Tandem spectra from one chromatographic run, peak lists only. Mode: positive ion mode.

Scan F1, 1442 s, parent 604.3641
m/z 165.9493 | 51; 167.0031 | 5; 219.1561 | 6; 242.1576 | 5; 243.0940 | 13; 265.1766 | 14; 384.1548 | 67; 385.1669 | 100; 386.2080 | 53; 482.3168 | 5; 529.5806 | 5; 547.6707 | 4; 586.4161 | 6; 587.2549 | 14

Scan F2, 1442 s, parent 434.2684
m/z 98.9842 | 94; 120.9821 | 12; 137.0008 | 43; 137.9996 | 10; 138.9927 | 16; 162.0087 | 87; 163.0037 | 30; 178.0273 | 100; 179.0224 | 16; 179.0366 | 41; 180.0401 | 11; 210.9499 | 19; 212.9469 | 6; 377.2138 | 7

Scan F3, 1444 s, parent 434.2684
m/z 136.8879 | 14; 161.9935 | 14; 162.9849 | 6; 177.9443 | 50; 178.9505 | 50; 210.9054 | 11; 320.9372 | 46; 322.8919 | 100; 323.9598 | 8; 324.9931 | 30; 377.2863 | 10; 379.1647 | 11; 393.2361 | 32; 417.2224 | 39

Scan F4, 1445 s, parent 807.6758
m/z 551.3042 | 9; 589.3212 | 8; 622.7268 | 8; 677.3118 | 9; 709.5291 | 18; 720.5265 | 15; 748.4886 | 100; 749.7081 | 10; 763.5599 | 11; 764.5455 | 11; 775.8911 | 11; 789.4291 | 38; 790.5269 | 10; 798.2980 | 22

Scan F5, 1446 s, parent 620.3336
m/z 147.1129 | 34; 297.2897 | 67; 313.2108 | 36; 423.1874 | 44; 467.6764 | 33; 491.5257 | 61; 509.2383 | 62; 560.0655 | 42; 562.3076 | 68; 564.3025 | 72; 599.1645 | 43; 602.3011 | 77; 605.0546 | 54; 606.2522 | 100

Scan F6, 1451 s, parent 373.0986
m/z 158.9956 | 9; 170.9953 | 6; 173.0110 | 9; 187.0960 | 11; 268.9962 | 16; 283.0474 | 6; 283.2611 | 12; 284.2658 | 10; 285.0090 | 19; 286.0097 | 12; 287.0066 | 100; 313.1667 | 23; 331.1742 | 7; 357.0677 | 75

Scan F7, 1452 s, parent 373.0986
m/z 187.0423 | 21; 190.9144 | 21; 204.8963 | 14; 208.9904 | 19; 211.0997 | 19; 218.9959 | 29; 227.1288 | 14; 243.0276 | 16; 257.1587 | 12; 283.2878 | 64; 313.1720 | 100; 314.2428 | 21; 355.0704 | 11; 357.1048 | 40

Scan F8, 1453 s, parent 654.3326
m/z 323.2581 | 46; 397.2152 | 100; 479.4284 | 32; 567.3163 | 40; 594.1978 | 34; 596.5383 | 53; 598.3962 | 45; 600.0684 | 51; 604.2847 | 52; 611.3488 | 80; 618.6691 | 60; 636.4806 | 95; 637.2685 | 41; 638.2390 | 50

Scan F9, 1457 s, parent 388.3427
m/z 114.1009 | 1; 132.0002 | 32; 283.1872 | 100; 342.3122 | 1; 370.2102 | 3; 371.1102 | 4

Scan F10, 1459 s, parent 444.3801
m/z 189.1397 | 16; 295.0971 | 16; 311.3585 | 47; 327.3076 | 27; 341.1729 | 26; 367.4177 | 19; 388.2161 | 27; 398.3583 | 20; 401.2131 | 18; 409.3503 | 19; 426.4430 | 100; 427.3543 | 91; 428.1480 | 32; 429.2300 | 47

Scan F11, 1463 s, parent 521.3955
m/z 264.9846 | 3; 310.3394 | 4; 415.2960 | 3; 445.2923 | 4; 461.1516 | 29; 462.2354 | 11; 463.4369 | 5; 475.4512 | 3; 477.5349 | 3; 478.7894 | 3; 485.3900 | 4; 503.3677 | 36; 504.4130 | 100; 505.2589 | 4

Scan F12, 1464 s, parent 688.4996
m/z 345.1429 | 19; 397.2803 | 18; 430.0583 | 25; 431.1484 | 59; 432.1462 | 32; 433.1267 | 19; 580.3862 | 21; 629.3082 | 19; 632.2459 | 28; 640.2755 | 45; 644.1059 | 32; 670.2423 | 100; 671.3500 | 57; 679.7748 | 32

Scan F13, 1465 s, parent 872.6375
m/z 491.4244 | 6; 678.3612 | 6; 687.7284 | 100; 726.5688 | 6; 754.6299 | 7; 785.4814 | 6; 787.2997 | 7; 813.5769 | 12; 814.6897 | 9; 815.7017 | 10; 822.7231 | 8; 829.4080 | 9; 854.4686 | 41; 855.5828 | 15

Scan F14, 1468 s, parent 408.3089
m/z 221.1569 | 59; 249.1600 | 22; 250.1728 | 76; 250.9152 | 7; 266.1867 | 49; 348.2076 | 14; 350.2170 | 9; 362.2810 | 33; 363.1885 | 6; 380.1168 | 8; 390.1633 | 28; 391.2542 | 29; 406.4757 | 17; 408.3041 | 100

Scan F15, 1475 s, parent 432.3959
m/z 98.9843 | 5; 208.9520 | 1; 311.2944 | 19; 312.2978 | 42; 313.3008 | 87; 432.3952 | 100

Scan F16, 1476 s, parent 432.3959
m/z 208.9523 | 3; 210.8894 | 4; 244.1304 | 1; 311.3046 | 20; 312.2787 | 48; 313.2988 | 100; 318.9090 | 6; 320.0208 | 2; 320.8594 | 37; 321.9309 | 5; 322.8840 | 27; 344.1443 | 1; 414.2159 | 2; 415.3261 | 5

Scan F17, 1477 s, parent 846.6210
m/z 562.3566 | 17; 564.2541 | 11; 605.6935 | 17; 661.6534 | 100; 743.6613 | 11; 748.5338 | 22; 758.3423 | 11; 759.6753 | 30; 761.5415 | 20; 786.5656 | 14; 787.7314 | 23; 789.5109 | 12; 815.1594 | 9; 828.4169 | 54

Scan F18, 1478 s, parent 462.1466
m/z 124.9385 | 7; 149.0448 | 14; 160.1607 | 7; 183.8810 | 7; 222.9771 | 24; 223.9777 | 100; 224.9782 | 35; 341.0177 | 10; 349.1333 | 35; 350.1387 | 15; 359.0276 | 8; 367.1444 | 9; 405.1978 | 25; 406.1996 | 35

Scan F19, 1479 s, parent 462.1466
m/z 373.3082 | 10; 377.1460 | 8; 380.2033 | 7; 402.0885 | 8; 404.2393 | 7; 405.2487 | 13; 406.2744 | 8; 419.9816 | 9; 420.8293 | 8; 434.3734 | 6; 443.6933 | 33; 444.4625 | 59; 445.2606 | 100; 460.2808 | 8

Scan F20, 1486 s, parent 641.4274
m/z 219.1958 | 34; 521.1204 | 23; 543.5031 | 37; 544.8682 | 20; 555.9053 | 26; 556.9793 | 37; 579.4434 | 22; 581.2177 | 31; 584.1574 | 29; 585.3093 | 100; 598.2305 | 40; 605.0922 | 22; 623.2417 | 78; 633.3634 | 26

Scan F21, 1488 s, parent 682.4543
m/z 133.0848 | 3; 139.0626 | 3; 171.0782 | 3; 184.0723 | 6; 353.1149 | 4; 353.1873 | 30; 386.0378 | 3; 525.2198 | 5; 555.5022 | 3; 581.2148 | 4; 581.2838 | 42; 591.8221 | 4; 625.0906 | 8; 637.3425 | 100

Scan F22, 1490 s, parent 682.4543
m/z 365.1051 | 6; 369.8424 | 6; 497.1277 | 6; 558.5916 | 4; 596.8616 | 7; 597.5801 | 6; 624.5318 | 8; 637.4338 | 100; 646.4213 | 10; 664.2642 | 41; 665.2675 | 12; 665.8848 | 8; 673.1401 | 5; 682.4481 | 84

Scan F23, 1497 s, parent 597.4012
m/z 397.2639 | 6; 494.3524 | 3; 509.4690 | 8; 517.2099 | 4; 537.2194 | 10; 538.0323 | 5; 538.9474 | 7; 541.3512 | 5; 551.3768 | 5; 553.4560 | 8; 561.2884 | 8; 579.3146 | 58; 580.2149 | 10; 597.4087 | 100

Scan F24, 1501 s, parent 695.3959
m/z 106.8876 | 3; 109.9420 | 3; 184.0731 | 22; 185.0761 | 5; 353.1870 | 21; 438.2175 | 5; 485.7507 | 3; 505.3480 | 5; 506.3524 | 13; 525.2137 | 6; 546.3526 | 3; 554.6766 | 3; 581.2785 | 34; 637.3408 | 100

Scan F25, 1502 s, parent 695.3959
m/z 437.2645 | 2; 505.4785 | 1; 506.4677 | 3; 507.2259 | 1; 632.2457 | 1; 635.2481 | 4; 637.3698 | 100; 638.3998 | 2; 659.3214 | 1; 676.6219 | 1; 677.3417 | 2; 678.3380 | 1

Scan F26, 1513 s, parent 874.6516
m/z 311.2742 | 73; 592.3507 | 17; 689.7622 | 100; 787.4913 | 71; 789.5364 | 8; 811.7861 | 11; 814.8304 | 11; 830.7174 | 23; 832.5577 | 9; 839.6675 | 12; 847.5442 | 9; 852.9897 | 10; 856.3292 | 31; 857.6896 | 97

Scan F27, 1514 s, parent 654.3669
m/z 266.9752 | 2; 277.0482 | 2; 327.1759 | 2; 367.1995 | 2; 393.0857 | 6; 415.1432 | 2; 452.3740 | 2; 525.1800 | 4; 571.0755 | 2; 578.0098 | 2; 581.2415 | 2; 597.2753 | 2; 598.2763 | 11; 637.3044 | 100

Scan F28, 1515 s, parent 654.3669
m/z 255.1110 | 2; 448.2311 | 4; 451.3068 | 3; 542.3045 | 3; 549.9600 | 2; 569.1268 | 2; 594.3131 | 3; 597.2767 | 6; 598.2313 | 25; 599.7430 | 2; 612.2533 | 3; 627.2576 | 2; 636.1595 | 5; 637.4246 | 100

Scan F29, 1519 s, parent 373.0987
m/z 187.1180 | 7; 213.1740 | 2; 226.9986 | 3; 247.1767 | 2; 268.2806 | 2; 283.3213 | 10; 285.0976 | 1; 299.2332 | 2; 313.1299 | 3; 315.0922 | 4; 328.3102 | 2; 354.6755 | 5; 355.3199 | 15; 357.0844 | 100

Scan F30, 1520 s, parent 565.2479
m/z 215.1622 | 6; 241.1624 | 6; 271.1899 | 11; 279.0851 | 14; 335.2390 | 19; 371.0880 | 3; 377.1787 | 2; 453.1453 | 13; 507.3456 | 3; 509.2146 | 100; 529.1759 | 2; 546.5602 | 3; 547.4663 | 10; 548.3980 | 5

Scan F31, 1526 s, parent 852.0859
m/z 645.5358 | 8; 667.5015 | 13; 700.4823 | 6; 753.5829 | 27; 764.4821 | 23; 765.5492 | 15; 767.4845 | 9; 792.5751 | 61; 793.7288 | 86; 808.5260 | 6; 816.0576 | 7; 833.6129 | 28; 834.9266 | 100; 835.6199 | 7

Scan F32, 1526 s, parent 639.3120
m/z 147.1167 | 10; 148.1201 | 6; 260.9923 | 5; 261.9952 | 2; 262.9968 | 2; 337.0234 | 12; 338.0267 | 12; 339.0284 | 9; 393.0859 | 15; 394.0893 | 28; 395.0915 | 23; 450.1510 | 2; 451.1539 | 3; 639.3110 | 100

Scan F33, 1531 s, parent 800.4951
m/z 184.0089 | 100; 593.7629 | 13; 636.8005 | 9; 644.6061 | 8; 660.3629 | 8; 663.9716 | 11; 686.3615 | 14; 712.0732 | 9; 740.6147 | 16; 741.5450 | 30; 742.4747 | 13; 757.4854 | 9; 765.7146 | 18; 782.5182 | 43

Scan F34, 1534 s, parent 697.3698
m/z 327.0446 | 4; 369.3518 | 5; 512.5715 | 6; 575.2800 | 3; 581.0269 | 3; 599.6612 | 31; 611.3997 | 5; 612.0452 | 5; 630.7967 | 4; 637.3597 | 100; 638.2916 | 10; 641.4947 | 6; 679.4903 | 7; 680.4596 | 4

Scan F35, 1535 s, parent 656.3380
m/z 207.0016 | 15; 372.8955 | 15; 468.2846 | 32; 499.3181 | 21; 509.4531 | 15; 555.9788 | 19; 571.1814 | 43; 598.3259 | 24; 600.4153 | 28; 626.2804 | 31; 638.3199 | 100; 639.5761 | 57; 648.4083 | 17; 654.3270 | 23

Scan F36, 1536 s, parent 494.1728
m/z 284.2685 | 6; 339.4205 | 20; 382.0952 | 6; 409.1303 | 9; 431.3028 | 8; 434.0785 | 32; 449.4908 | 25; 450.2263 | 8; 458.3408 | 11; 459.4389 | 6; 467.4802 | 13; 475.4546 | 100; 476.5116 | 93; 477.4747 | 23

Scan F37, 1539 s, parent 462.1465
m/z 111.9563 | 20; 122.8785 | 19; 130.8937 | 21; 149.0441 | 23; 177.0731 | 24; 189.8269 | 25; 223.9777 | 50; 224.9768 | 26; 339.3842 | 25; 341.0169 | 91; 344.3000 | 21; 359.0277 | 100; 403.3501 | 22; 444.3849 | 67

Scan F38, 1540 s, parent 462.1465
m/z 199.1596 | 4; 373.3964 | 5; 377.2054 | 6; 385.6666 | 4; 399.1726 | 7; 400.0838 | 5; 401.1052 | 8; 402.4113 | 25; 404.0746 | 8; 426.4551 | 4; 433.1530 | 5; 443.4440 | 16; 444.4680 | 77; 445.1659 | 100

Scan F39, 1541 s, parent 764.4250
m/z 285.1241 | 6; 328.0959 | 14; 518.1904 | 2; 546.2626 | 100; 547.2559 | 10; 579.5165 | 4; 666.4889 | 6; 705.4696 | 4; 708.5548 | 3; 715.4050 | 3; 736.4508 | 28; 737.5565 | 5; 746.6240 | 3; 749.4902 | 3

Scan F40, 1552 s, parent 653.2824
m/z 99.0264 | 2; 329.0968 | 10; 385.1593 | 4; 409.0629 | 7; 485.0945 | 1; 541.1568 | 34; 597.2195 | 100; 653.2819 | 77

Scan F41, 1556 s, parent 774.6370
m/z 183.9876 | 100; 470.1917 | 4; 472.4110 | 3; 589.6221 | 4; 591.3519 | 4; 655.8400 | 4; 671.3359 | 4; 676.6906 | 4; 687.2184 | 3; 715.2118 | 6; 720.8710 | 3; 731.5226 | 4; 756.5939 | 10; 757.6604 | 5

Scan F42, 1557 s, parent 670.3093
m/z 283.2610 | 28; 414.3746 | 25; 439.3304 | 27; 476.3277 | 25; 486.3516 | 21; 489.2179 | 20; 571.5408 | 20; 608.0910 | 26; 610.2270 | 53; 610.9904 | 41; 611.7050 | 25; 612.5714 | 23; 627.3478 | 34; 652.1987 | 100

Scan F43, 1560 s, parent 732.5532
m/z 183.9866 | 100; 547.4730 | 7; 591.6681 | 4; 614.0057 | 3; 634.6793 | 3; 647.4601 | 4; 673.5125 | 4; 676.4930 | 7; 687.3042 | 3; 696.4181 | 3; 714.3246 | 15; 715.4087 | 11; 723.3040 | 3; 732.5428 | 27

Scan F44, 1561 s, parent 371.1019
m/z 91.0576 | 1; 101.0601 | 1; 111.0439 | 2; 116.9681 | 4; 129.0547 | 3; 149.0447 | 5; 195.0358 | 16; 266.9989 | 16; 268.9786 | 4; 281.0509 | 3; 285.0096 | 100; 299.0615 | 5; 339.0383 | 2; 355.0700 | 59

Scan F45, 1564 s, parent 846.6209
m/z 371.2401 | 9; 564.3232 | 27; 660.5974 | 10; 661.6504 | 100; 679.5380 | 16; 681.4486 | 11; 723.7521 | 10; 759.5637 | 25; 787.4406 | 31; 820.9021 | 10; 823.9874 | 16; 828.6228 | 48; 829.5646 | 29; 833.1981 | 17

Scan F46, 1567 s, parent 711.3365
m/z 369.2183 | 6; 482.3280 | 7; 522.4377 | 8; 548.3905 | 6; 565.7080 | 9; 577.3033 | 10; 586.6949 | 6; 591.2260 | 17; 613.5823 | 10; 625.6983 | 13; 653.3473 | 100; 692.6836 | 48; 693.6530 | 16; 702.7061 | 7

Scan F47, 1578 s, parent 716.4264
m/z 183.9652 | 17; 191.1206 | 9; 207.0585 | 49; 410.0509 | 100; 508.2442 | 17; 510.2444 | 15; 548.1908 | 57; 604.4022 | 20; 631.1479 | 10; 656.5455 | 15; 660.3328 | 79; 698.3575 | 26; 699.5822 | 20; 716.4170 | 71

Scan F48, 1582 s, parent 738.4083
m/z 135.0804 | 7; 149.0961 | 4; 163.1478 | 3; 184.0733 | 3; 191.1427 | 24; 213.1247 | 71; 340.1266 | 5; 530.2597 | 5; 532.2822 | 3; 547.2654 | 2; 548.2723 | 100; 549.2755 | 5; 723.3843 | 2; 738.4085 | 92

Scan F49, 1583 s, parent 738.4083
m/z 213.0713 | 7; 530.3733 | 5; 532.3601 | 5; 547.2863 | 3; 548.3120 | 100; 549.2618 | 6; 681.4382 | 6; 682.5166 | 3; 694.5004 | 4; 695.4653 | 5; 696.5018 | 3; 719.6566 | 3; 720.4714 | 4; 723.4496 | 4

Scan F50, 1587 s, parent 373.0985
m/z 106.0865 | 4; 111.0434 | 6; 140.9905 | 5; 187.0962 | 17; 268.9944 | 13; 270.9751 | 5; 283.0447 | 5; 283.2622 | 8; 284.2678 | 6; 285.0099 | 23; 286.0107 | 17; 287.0065 | 100; 330.8256 | 4; 357.0670 | 74

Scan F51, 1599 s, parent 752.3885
m/z 135.0805 | 4; 184.0730 | 12; 191.1427 | 11; 213.1246 | 24; 506.1891 | 9; 532.2043 | 33; 562.2513 | 49; 563.2546 | 11; 654.4954 | 4; 664.3325 | 4; 696.3276 | 4; 720.3956 | 5; 722.3406 | 100; 752.3873 | 25

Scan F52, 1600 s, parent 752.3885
m/z 562.2797 | 19; 653.5737 | 6; 654.6412 | 3; 692.1523 | 2; 693.5836 | 3; 695.7008 | 4; 696.4298 | 5; 709.5217 | 3; 720.4742 | 3; 722.4154 | 15; 734.6104 | 3; 736.4583 | 2; 737.3949 | 9; 752.3939 | 100

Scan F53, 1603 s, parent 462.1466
m/z 124.9998 | 41; 164.9395 | 61; 174.9386 | 20; 184.0734 | 40; 206.9519 | 25; 223.9772 | 30; 304.1443 | 20; 308.3311 | 72; 331.2631 | 24; 334.7247 | 20; 341.0167 | 74; 359.0271 | 100; 422.8748 | 20; 429.0945 | 28

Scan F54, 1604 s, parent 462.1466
m/z 275.0147 | 3; 301.2145 | 3; 317.2382 | 3; 373.2661 | 5; 402.3120 | 7; 404.1824 | 4; 405.1512 | 3; 406.2794 | 5; 418.1383 | 4; 420.3726 | 6; 434.3159 | 3; 443.4123 | 14; 444.2510 | 19; 445.2448 | 100

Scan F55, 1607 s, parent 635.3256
m/z 163.1117 | 86; 215.1428 | 21; 219.1741 | 100; 223.0515 | 27; 241.1945 | 8; 271.2054 | 29; 279.1144 | 37; 297.1243 | 10; 335.1767 | 9; 361.0958 | 36; 411.0753 | 10; 467.1377 | 61; 523.2010 | 46; 579.2632 | 9

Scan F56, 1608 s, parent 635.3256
m/z 203.2166 | 1; 215.0990 | 2; 219.0869 | 10; 241.1467 | 7; 271.2063 | 8; 283.1227 | 1; 335.2297 | 5; 417.1638 | 2; 467.0844 | 5; 523.2726 | 27; 577.2533 | 2; 579.2910 | 100; 580.4150 | 1; 617.2750 | 4

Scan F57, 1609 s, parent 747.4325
m/z 184.0139 | 100; 185.0489 | 11; 478.8926 | 3; 563.7249 | 5; 628.2889 | 3; 650.4515 | 3; 687.5786 | 3; 688.4557 | 5; 689.4028 | 5; 690.3683 | 3; 704.3060 | 3; 705.5665 | 3; 730.0591 | 10; 730.7513 | 3

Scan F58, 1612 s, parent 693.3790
m/z 124.9997 | 2; 184.0730 | 100; 185.0764 | 11; 229.9282 | 2; 240.8807 | 2; 240.9600 | 2; 241.9083 | 2; 271.8861 | 1; 437.2117 | 2; 442.9723 | 2; 476.9003 | 2; 505.3524 | 5; 633.3097 | 7; 654.1347 | 1

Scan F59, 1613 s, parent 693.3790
m/z 183.9854 | 100; 309.2547 | 13; 437.2244 | 28; 505.4305 | 46; 519.4496 | 20; 593.6022 | 14; 617.3022 | 11; 632.4421 | 12; 633.1833 | 50; 649.4212 | 19; 650.4257 | 14; 674.4526 | 29; 675.5552 | 50; 678.0561 | 11

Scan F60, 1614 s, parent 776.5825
m/z 184.0099 | 100; 185.0057 | 14; 380.9546 | 12; 522.2857 | 13; 591.5303 | 88; 652.6167 | 25; 713.5923 | 15; 716.6476 | 16; 718.1279 | 24; 720.7051 | 18; 733.8572 | 17; 740.5717 | 22; 754.2936 | 16; 758.4521 | 49

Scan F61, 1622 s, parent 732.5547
m/z 184.0112 | 100; 476.2547 | 2; 547.5163 | 5; 612.4615 | 2; 634.5980 | 1; 644.5317 | 2; 672.2408 | 2; 674.7117 | 3; 676.3091 | 6; 687.5818 | 2; 696.2761 | 2; 697.2206 | 2; 714.5189 | 11; 715.4762 | 4

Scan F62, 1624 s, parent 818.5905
m/z 562.5109 | 12; 619.6735 | 14; 633.5999 | 100; 643.7062 | 10; 668.7855 | 12; 720.4812 | 24; 731.5089 | 36; 734.0127 | 14; 759.6460 | 64; 760.6923 | 21; 782.5995 | 13; 788.5464 | 11; 800.4963 | 98; 801.9669 | 18

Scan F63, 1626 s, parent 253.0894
m/z 137.0493 | 6; 139.1745 | 6; 151.1233 | 8; 169.0487 | 13; 174.9748 | 25; 177.0320 | 11; 192.9626 | 54; 195.0569 | 36; 196.9808 | 8; 207.1947 | 13; 211.0140 | 74; 217.2094 | 15; 225.1466 | 6; 235.1324 | 100

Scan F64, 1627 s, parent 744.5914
m/z 183.9888 | 100; 461.4634 | 3; 504.4258 | 6; 603.6412 | 13; 624.1946 | 4; 625.5166 | 3; 646.6492 | 4; 659.0304 | 3; 684.5090 | 13; 685.5562 | 8; 686.3214 | 4; 709.7676 | 3; 726.3807 | 16; 727.5065 | 10

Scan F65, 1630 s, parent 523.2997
m/z 115.0386 | 1; 117.0458 | 9; 167.0700 | 1; 193.0739 | 9; 221.0990 | 10; 247.1745 | 2; 297.1339 | 2; 309.1678 | 8; 311.0785 | 1; 323.1754 | 2; 325.1999 | 39; 401.2417 | 100; 445.2458 | 2; 505.2639 | 5

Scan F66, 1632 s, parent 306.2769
m/z 104.1070 | 9; 125.8571 | 6; 165.8274 | 6; 199.9186 | 5; 222.9763 | 19; 260.8868 | 6; 264.9865 | 21; 265.1520 | 6; 266.2151 | 7; 270.9082 | 7; 306.2772 | 100

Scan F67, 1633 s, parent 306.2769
m/z 152.1564 | 28; 162.0906 | 16; 181.1642 | 16; 202.0922 | 36; 208.1378 | 25; 226.1754 | 17; 238.1157 | 19; 246.2843 | 85; 260.2661 | 21; 264.1412 | 29; 264.9189 | 28; 278.9372 | 17; 288.1240 | 100; 289.2251 | 86

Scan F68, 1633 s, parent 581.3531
m/z 147.1167 | 8; 167.7983 | 4; 173.0939 | 4; 178.8492 | 4; 184.0727 | 16; 239.0466 | 5; 337.0229 | 38; 385.2142 | 4; 393.0847 | 45; 463.1423 | 4; 469.1164 | 16; 525.1790 | 100

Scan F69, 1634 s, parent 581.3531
m/z 448.8163 | 6; 518.1123 | 5; 521.1002 | 20; 523.2295 | 15; 524.5402 | 11; 525.1812 | 100; 526.1264 | 11; 536.9972 | 13; 538.3985 | 10; 545.1405 | 11; 563.1509 | 45; 564.2685 | 20; 565.3453 | 11; 572.5670 | 6

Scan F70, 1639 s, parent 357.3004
m/z 115.0390 | 20; 266.9990 | 3; 267.9676 | 24; 268.9951 | 14; 270.9755 | 4; 285.0090 | 25; 286.0096 | 18; 287.0065 | 100; 288.0062 | 11; 298.8470 | 3; 316.8576 | 65; 317.8598 | 3; 326.8529 | 16; 341.0354 | 4

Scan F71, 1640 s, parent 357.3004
m/z 115.0636 | 24; 133.0921 | 7; 227.0568 | 11; 245.1268 | 35; 267.0632 | 28; 268.0545 | 21; 268.9664 | 100; 270.0836 | 15; 297.1250 | 7; 301.3143 | 6; 329.3533 | 6; 339.1826 | 41; 340.0935 | 18; 341.1565 | 7

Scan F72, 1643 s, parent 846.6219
m/z 562.3379 | 14; 564.2428 | 11; 606.0227 | 5; 661.7340 | 100; 759.5637 | 21; 768.1760 | 7; 786.6710 | 8; 787.5355 | 5; 791.5474 | 6; 802.7126 | 7; 815.3997 | 6; 818.9642 | 8; 828.2954 | 24; 829.1250 | 5

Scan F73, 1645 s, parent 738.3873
m/z 146.9818 | 1; 184.0729 | 12; 213.1240 | 2; 229.0983 | 4; 532.2769 | 8; 548.2499 | 11; 640.4417 | 1; 682.3458 | 2; 722.4005 | 1; 738.3872 | 100

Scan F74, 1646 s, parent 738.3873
m/z 532.4062 | 21; 547.6372 | 7; 548.2739 | 100; 549.4538 | 5; 639.5254 | 9; 640.4231 | 5; 679.7937 | 5; 680.6447 | 8; 681.4993 | 11; 682.3491 | 27; 695.4983 | 13; 706.2272 | 5; 719.6055 | 7; 720.4684 | 6

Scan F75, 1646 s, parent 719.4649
m/z 135.0803 | 3; 136.0836 | 2; 149.0958 | 1; 184.0728 | 100; 185.0765 | 10; 191.1426 | 29; 192.1459 | 21; 193.1492 | 5; 530.2607 | 3; 663.3233 | 5; 664.3318 | 3; 676.3283 | 2; 704.3612 | 2

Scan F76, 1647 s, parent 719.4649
m/z 184.0208 | 40; 185.1124 | 5; 530.3641 | 8; 533.3922 | 3; 645.3510 | 6; 646.4022 | 17; 663.3965 | 29; 664.4613 | 26; 676.3066 | 11; 677.4606 | 5; 701.4536 | 20; 702.4578 | 100; 704.4717 | 10; 705.4633 | 4

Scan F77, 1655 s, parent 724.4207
m/z 213.0137 | 3; 532.3108 | 41; 533.2913 | 100; 534.2824 | 33; 535.3085 | 3

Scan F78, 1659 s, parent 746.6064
m/z 184.0265 | 100; 191.1512 | 5; 463.2560 | 4; 482.4555 | 3; 533.2024 | 4; 547.4045 | 3; 605.7341 | 3; 645.4064 | 7; 661.2623 | 6; 685.9850 | 3; 696.1510 | 3; 701.5481 | 12; 728.0428 | 7; 729.4633 | 10

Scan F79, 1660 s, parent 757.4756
m/z 184.0972 | 77; 415.7746 | 20; 567.2059 | 15; 659.5077 | 27; 681.5251 | 16; 682.5994 | 16; 694.2577 | 17; 697.5422 | 100; 698.5532 | 59; 721.1033 | 14; 727.2216 | 50; 738.7539 | 40; 739.5697 | 41; 740.4042 | 17

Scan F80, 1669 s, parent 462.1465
m/z 107.9433 | 15; 128.1451 | 20; 149.0441 | 22; 184.0731 | 30; 210.7910 | 14; 223.9773 | 24; 308.3307 | 100; 341.0163 | 43; 359.0291 | 94; 397.2462 | 17; 411.8223 | 14

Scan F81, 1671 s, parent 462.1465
m/z 221.2756 | 5; 252.1246 | 5; 284.2512 | 3; 306.1308 | 5; 405.3945 | 5; 414.2975 | 3; 418.0783 | 5; 420.8897 | 4; 425.7341 | 3; 434.4942 | 14; 443.3517 | 17; 444.4544 | 31; 445.2151 | 100; 453.6814 | 3

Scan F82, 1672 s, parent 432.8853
m/z 99.0255 | 2; 208.8997 | 6; 210.9055 | 11; 311.2684 | 9; 312.3850 | 3; 313.3595 | 3; 318.9335 | 12; 320.9257 | 100; 321.8330 | 2; 322.9161 | 71; 377.1556 | 2; 397.1629 | 1; 414.4827 | 1; 415.3310 | 5

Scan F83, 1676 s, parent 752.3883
m/z 184.0729 | 2; 191.1427 | 2; 213.1246 | 5; 245.1146 | 4; 530.2618 | 12; 546.2570 | 3; 548.2729 | 2; 562.2514 | 55; 652.3000 | 2; 694.3465 | 3; 695.3162 | 4; 708.3607 | 4; 709.3660 | 9; 752.3870 | 100

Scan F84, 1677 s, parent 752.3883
m/z 477.3190 | 5; 530.2649 | 75; 546.3203 | 11; 548.3657 | 4; 562.2521 | 100; 563.4585 | 3; 653.5997 | 11; 654.5555 | 3; 694.4055 | 7; 695.3762 | 13; 696.4240 | 7; 708.3990 | 45; 709.3781 | 33; 737.4806 | 6

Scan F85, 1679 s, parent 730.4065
m/z 184.0545 | 15; 468.2346 | 10; 496.3015 | 30; 524.3712 | 16; 540.2963 | 10; 645.1351 | 15; 670.3633 | 24; 674.4830 | 56; 686.3212 | 11; 702.6165 | 24; 711.5348 | 10; 712.4869 | 35; 721.4340 | 12; 730.4032 | 100

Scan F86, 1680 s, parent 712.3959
m/z 203.1749 | 8; 468.9473 | 3; 479.4243 | 4; 522.3177 | 11; 569.2274 | 3; 600.3292 | 11; 613.6553 | 6; 628.4845 | 4; 652.4696 | 5; 653.9318 | 6; 656.3867 | 30; 684.4390 | 100; 693.7651 | 7; 694.6299 | 5

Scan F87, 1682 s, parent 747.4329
m/z 184.0043 | 100; 185.0929 | 7; 541.9453 | 2; 562.6264 | 2; 586.5767 | 3; 649.5105 | 3; 652.1442 | 3; 688.2209 | 3; 699.8678 | 3; 704.9916 | 2; 711.9734 | 3; 729.4918 | 5; 730.4758 | 10; 739.3433 | 5

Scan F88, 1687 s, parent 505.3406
m/z 420.9120 | 12; 429.1612 | 12; 431.2384 | 9; 442.3474 | 8; 445.3075 | 23; 446.2354 | 12; 447.4146 | 18; 461.2969 | 8; 463.2600 | 10; 475.4586 | 8; 487.3656 | 100; 488.3271 | 51; 489.1353 | 16; 496.9609 | 56

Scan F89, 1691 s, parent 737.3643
m/z 184.1375 | 2; 531.4376 | 1; 545.3273 | 3; 546.3705 | 1; 638.4463 | 2; 639.5416 | 3; 652.2655 | 1; 680.4230 | 4; 681.3447 | 1; 693.6224 | 4; 694.3926 | 100; 695.2760 | 3; 718.8452 | 2; 719.5325 | 5

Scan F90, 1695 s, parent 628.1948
m/z 270.2126 | 25; 341.3643 | 80; 448.3964 | 31; 503.3451 | 26; 505.2447 | 31; 511.8917 | 28; 542.5511 | 54; 557.1569 | 22; 567.4429 | 37; 569.3103 | 51; 571.2658 | 30; 574.7665 | 30; 582.2416 | 24; 610.0853 | 100

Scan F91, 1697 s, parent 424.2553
m/z 364.1435 | 17; 365.1168 | 11; 366.0814 | 9; 367.1971 | 5; 368.3301 | 9; 379.8945 | 4; 382.2791 | 7; 383.2581 | 6; 388.2307 | 7; 389.2683 | 7; 392.3803 | 8; 406.2162 | 62; 407.3417 | 100; 415.3111 | 10

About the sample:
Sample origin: Homo sapiens
MS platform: LTQ Orbitrap Velos
Preparation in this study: MPLEx chloroform/methanol extraction of cell monolayers; lipid (organic) phase analysed by LC-MS/MS on an LTQ Orbitrap Velos, positive mode, C18 (HSST3) column.
This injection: time: 0 h; treatment: mock infection; material: cultured lung cells, lipid extract; extract: MPLEx chloroform/methanol, organic phase (lipids); method: lipidomics LC-MS/MS, positive mode, C18 column, LTQ Orbitrap Velos; strain: Calu-3
Study: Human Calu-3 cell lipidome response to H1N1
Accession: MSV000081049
